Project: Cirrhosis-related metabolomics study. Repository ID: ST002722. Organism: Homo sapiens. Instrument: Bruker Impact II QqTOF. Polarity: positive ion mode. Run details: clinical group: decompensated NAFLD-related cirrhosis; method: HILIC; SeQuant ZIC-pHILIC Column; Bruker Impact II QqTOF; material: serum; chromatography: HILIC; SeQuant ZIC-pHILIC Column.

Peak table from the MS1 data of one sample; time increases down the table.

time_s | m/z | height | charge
10 | 185.158 | 5.6e2 | -
11 | 102.131 | 5.2e2 | -
12 | 343.161 | 4.8e2 | -
13 | 128.075 | 5.9e2 | -
13 | 147.119 | 4.8e2 | -
14 | 155.111 | 4.8e2 | -
14 | 168.076 | 4.6e2 | -
15 | 339.348 | 5.9e2 | -
17 | 172.138 | 7.4e2 | -
17 | 364.054 | 5.1e2 | -
17 | 314.154 | 4.1e2 | -
17 | 115.090 | 5.8e2 | -
18 | 130.090 | 6.5e2 | -
19 | 244.195 | 4.4e2 | -
20 | 391.291 | 7.2e2 | -
20 | 664.467 | 6.8e2 | -
20 | 239.154 | 6.1e2 | -
20 | 171.106 | 4.9e2 | -
21 | 347.203 | 6.0e2 | -
21 | 251.191 | 5.2e2 | -
22 | 137.075 | 5.9e2 | -
24 | 141.118 | 7.4e2 | -
24 | 419.323 | 5.6e2 | -
24 | 73.067 | 7.4e2 | -
24 | 185.159 | 5.3e2 | -
25 | 117.095 | 4.9e2 | -
27 | 155.111 | 4.5e2 | -
27 | 344.234 | 9.9e2 | -
27 | 130.090 | 7.1e2 | -
27 | 239.153 | 6.7e2 | -
27 | 123.085 | 4.0e2 | -
28 | 163.137 | 5.8e2 | -
29 | 128.075 | 4.5e2 | -
30 | 330.221 | 5.1e2 | -
30 | 391.292 | 4.0e2 | -
31 | 240.060 | 6.1e2 | -
31 | 378.096 | 5.4e2 | -
31 | 244.195 | 4.3e2 | -
31 | 416.223 | 1.0e3 | -
34 | 115.073 | 6.4e2 | -
35 | 113.063 | 8.7e2 | -
35 | 403.101 | 6.4e2 | -
35 | 109.079 | 6.0e2 | -
35 | 137.075 | 3.8e2 | -
36 | 296.121 | 7.3e2 | -
37 | 117.095 | 5.3e2 | -
40 | 339.352 | 7.3e2 | -
40 | 102.131 | 5.3e2 | -
40 | 89.063 | 6.8e2 | -
40 | 115.074 | 5.7e2 | -
41 | 391.290 | 6.5e2 | -
41 | 240.059 | 6.0e2 | -
41 | 101.063 | 5.3e2 | -
41 | 682.495 | 4.3e2 | -
43 | 251.192 | 5.4e2 | -
43 | 146.086 | 5.3e2 | -
44 | 348.318 | 5.0e2 | -
45 | 168.073 | 5.4e2 | -
48 | 73.068 | 6.7e2 | -
49 | 561.318 | 5.1e2 | -
50 | 255.238 | 6.2e2 | -
51 | 181.076 | 5.7e2 | -
51 | 128.030 | 5.1e2 | -
51 | 119.092 | 6.0e2 | -
51 | 305.192 | 5.7e2 | -
51 | 637.395 | 5.2e2 | -
53 | 136.065 | 7.5e2 | -
53 | 621.404 | 7.0e2 | -
53 | 89.074 | 4.2e2 | -
54 | 166.101 | 6.0e2 | -
54 | 241.006 | 5.6e2 | -
54 | 123.085 | 5.0e2 | -
54 | 296.122 | 8.2e2 | -
54 | 343.157 | 3.7e2 | -
55 | 128.085 | 8.1e2 | -
56 | 110.063 | 4.8e2 | -
57 | 420.338 | 7.9e2 | -
57 | 239.154 | 6.4e2 | -
57 | 419.324 | 5.9e2 | -
57 | 210.091 | 8.5e2 | -
57 | 311.301 | 5.0e2 | -
57 | 476.310 | 4.0e2 | -
58 | 163.137 | 5.6e2 | -
58 | 200.168 | 5.2e2 | -
58 | 147.118 | 4.8e2 | -
58 | 348.317 | 5.6e2 | -
58 | 229.204 | 5.4e2 | -
61 | 102.131 | 6.8e2 | -
61 | 344.232 | 6.8e2 | -
61 | 113.063 | 6.5e2 | -
61 | 637.393 | 6.1e2 | -
61 | 136.066 | 5.1e2 | -
62 | 347.202 | 8.5e2 | -
62 | 388.260 | 7.2e2 | -
62 | 628.380 | 5.6e2 | -
63 | 117.095 | 6.7e2 | -
65 | 376.350 | 6.8e2 | -
65 | 364.052 | 5.1e2 | -
65 | 227.178 | 4.6e2 | -
65 | 300.205 | 4.2e2 | -
